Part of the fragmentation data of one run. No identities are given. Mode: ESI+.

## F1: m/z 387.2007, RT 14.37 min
{(387.196,100), (385.253,45), (341.196,15), (216.921,11), (184.893,7), (80.946,6), (232.967,6), (163.001,6), (135.004,5), (250.045,5), (317.230,5), (341.153,5), (385.065,5), (361.173,4)}

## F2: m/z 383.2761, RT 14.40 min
{(383.272,100), (87.044,18), (216.919,18), (224.249,7), (349.194,7), (381.272,7), (107.967,7), (208.910,7), (217.019,7), (184.885,6), (324.167,6), (259.130,6), (315.356,6), (338.332,6)}

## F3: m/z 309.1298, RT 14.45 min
{(309.131,100), (82.944,16), (158.964,13), (80.945,12), (234.271,11), (289.278,11), (228.195,10), (179.106,10), (174.031,9), (90.979,9), (268.296,9), (287.030,8), (146.910,8), (240.902,8)}

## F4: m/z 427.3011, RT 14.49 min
{(427.303,100), (226.952,22), (132.984,11), (425.220,10), (101.071,10), (288.944,7), (90.976,7), (210.961,7), (230.985,7), (342.141,6), (216.922,5), (298.984,5), (369.188,5), (360.244,5)}

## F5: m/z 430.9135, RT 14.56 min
{(226.952,100), (429.286,77), (158.962,46), (362.927,20), (428.327,20), (216.919,17), (369.143,11), (390.374,10), (400.851,10), (230.038,10), (362.882,10), (324.903,9), (428.235,9), (252.875,9)}

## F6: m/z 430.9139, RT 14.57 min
{(226.948,100), (158.962,49), (90.976,45), (429.286,34), (428.305,22), (294.940,18), (429.230,15), (184.882,14), (227.961,11), (149.027,9), (252.873,8), (255.943,8), (175.026,8), (296.098,7)}

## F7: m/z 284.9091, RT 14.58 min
{(216.921,100), (80.947,57), (242.287,40), (90.975,25), (261.894,24), (243.288,20), (226.952,16), (210.893,13), (283.154,12), (149.016,10), (283.189,10), (169.988,10), (85.099,9), (216.887,9)}

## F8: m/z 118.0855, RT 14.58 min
{(118.085,100), (103.923,11)}

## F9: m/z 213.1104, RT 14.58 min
{(130.084,100), (213.111,63), (170.189,14), (131.088,13), (126.016,8), (137.096,5), (169.134,3)}

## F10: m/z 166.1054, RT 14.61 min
{(166.109,100), (125.081,30), (124.085,27), (125.110,8), (148.078,6), (82.941,6), (126.083,6)}

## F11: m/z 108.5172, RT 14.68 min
{(98.012,100), (87.001,46), (100.012,36), (96.011,28), (86.004,22), (97.009,22), (106.009,19), (96.999,14), (105.977,12), (99.993,9)}

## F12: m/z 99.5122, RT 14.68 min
{(97.009,100), (88.004,30), (98.008,18), (79.000,8), (90.003,4), (88.035,4), (89.007,3), (96.009,3)}

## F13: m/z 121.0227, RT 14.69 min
{(97.013,100), (118.965,79), (111.021,74), (118.020,67), (116.021,58), (109.013,53), (114.950,47), (91.963,42), (106.014,38), (111.961,38), (117.959,36), (116.975,32), (114.983,31), (107.013,28)}

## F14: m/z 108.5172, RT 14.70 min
{(98.014,100), (96.009,68), (87.004,58), (106.014,24), (86.009,17), (88.004,14), (97.008,12), (105.012,8), (97.949,5), (86.057,4), (90.999,4), (89.012,4), (105.992,4), (90.930,4)}

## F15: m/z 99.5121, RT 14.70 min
{(97.009,100), (88.004,33), (98.009,16), (96.010,15), (87.005,8), (79.000,4), (89.002,3)}

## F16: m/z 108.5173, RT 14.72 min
{(87.004,100), (98.014,83), (96.010,77), (86.006,28), (105.014,26), (106.016,19), (95.010,17), (107.016,16), (100.013,13), (97.009,11), (99.011,9), (95.088,8), (86.984,7), (88.005,7)}

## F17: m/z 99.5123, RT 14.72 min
{(97.010,100), (96.009,47), (87.004,38), (88.004,34), (98.007,20), (78.999,10), (92.950,4), (79.020,4), (77.998,3)}

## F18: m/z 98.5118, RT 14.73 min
{(96.009,100), (87.004,100), (97.010,63), (88.003,22), (77.998,16), (95.012,11), (88.022,7), (90.946,6), (89.008,5), (86.005,5), (86.025,3), (78.999,3), (96.984,3)}

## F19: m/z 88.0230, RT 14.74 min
{(77.998,100), (86.006,92), (85.007,39)}

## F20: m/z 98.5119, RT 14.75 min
{(96.009,100), (87.005,98), (97.009,19), (86.006,12), (88.005,12), (95.011,8), (90.005,4), (79.018,3), (77.998,3), (90.944,3)}

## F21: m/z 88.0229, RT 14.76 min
{(86.007,100), (77.998,24), (86.099,10), (82.998,6), (86.078,5), (77.001,4)}

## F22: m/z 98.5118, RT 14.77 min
{(87.004,100), (96.009,92), (95.012,9), (97.011,6), (77.998,5), (90.947,5)}

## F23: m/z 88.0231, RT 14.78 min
{(86.006,100), (77.998,24), (81.997,5), (86.104,4), (85.973,3)}

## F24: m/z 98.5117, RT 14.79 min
{(87.004,100), (96.009,91), (86.006,7), (90.946,4), (97.010,4), (88.003,3)}

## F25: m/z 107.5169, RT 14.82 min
{(95.012,100), (86.008,76), (87.005,23), (96.009,16), (98.011,11), (81.995,9), (88.951,7), (83.048,7), (89.950,6)}

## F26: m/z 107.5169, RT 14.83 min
{(86.007,100), (95.011,44), (95.999,34), (88.957,18), (87.004,14), (94.074,14), (99.011,12), (105.936,10), (77.001,9)}

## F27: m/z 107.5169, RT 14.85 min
{(86.005,100), (95.011,81), (95.031,20), (97.923,11), (96.007,9), (97.010,9), (97.952,7)}

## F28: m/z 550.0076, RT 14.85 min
{(526.992,100), (133.970,22), (527.496,21), (115.960,15), (538.501,12), (247.933,10), (526.495,9), (525.988,8), (527.993,8), (113.963,6), (151.980,5), (321.931,5), (537.000,4), (256.970,4)}

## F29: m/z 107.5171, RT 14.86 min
{(86.005,100), (96.009,61), (93.022,39), (85.001,33), (95.012,30), (77.004,28), (105.048,28), (87.003,25), (98.918,25), (102.028,25), (98.888,24), (104.017,24), (85.988,23), (77.997,20)}

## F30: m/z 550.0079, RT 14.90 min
{(526.993,100), (527.494,20), (538.500,14), (115.960,13), (527.991,12), (133.970,11), (525.996,7), (536.999,5), (526.498,5), (247.935,4), (537.991,4), (528.994,3)}

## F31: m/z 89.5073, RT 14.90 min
{(87.004,100), (86.006,8), (77.999,3)}

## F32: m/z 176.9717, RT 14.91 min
{(176.975,100), (158.963,63), (159.967,50), (149.011,21), (131.005,20), (167.026,20), (114.969,19), (146.961,19), (138.982,17), (152.977,16), (153.930,16), (115.979,15), (164.985,15), (162.973,15)}

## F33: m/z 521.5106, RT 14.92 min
{(507.501,100), (498.484,32), (508.466,16), (498.997,14), (510.013,13), (487.951,12), (498.707,11), (369.805,11), (455.780,11), (410.825,11), (451.483,11), (507.997,10), (403.343,10), (503.722,10)}

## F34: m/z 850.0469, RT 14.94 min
{(807.999,100), (850.043,20), (809.000,19)}

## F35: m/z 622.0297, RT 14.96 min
{(622.029,100), (329.951,14), (351.963,14), (245.934,12), (475.988,7), (393.967,5), (413.975,5), (185.947,4), (473.138,4), (179.092,4), (453.747,4), (144.957,4), (349.805,4), (484.316,4)}

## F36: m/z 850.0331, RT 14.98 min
{(808.001,100), (850.045,39), (809.005,20), (807.859,3)}

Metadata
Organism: Mus musculus
Mass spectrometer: Bruker impact HD (Q-TOF)
Study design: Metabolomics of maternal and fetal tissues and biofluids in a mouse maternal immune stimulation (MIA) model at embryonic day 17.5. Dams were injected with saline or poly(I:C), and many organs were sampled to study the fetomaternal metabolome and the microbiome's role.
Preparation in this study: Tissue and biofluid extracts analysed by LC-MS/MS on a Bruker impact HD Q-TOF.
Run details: time: embryonic day 17.5; treatment: saline (vehicle control)
Study: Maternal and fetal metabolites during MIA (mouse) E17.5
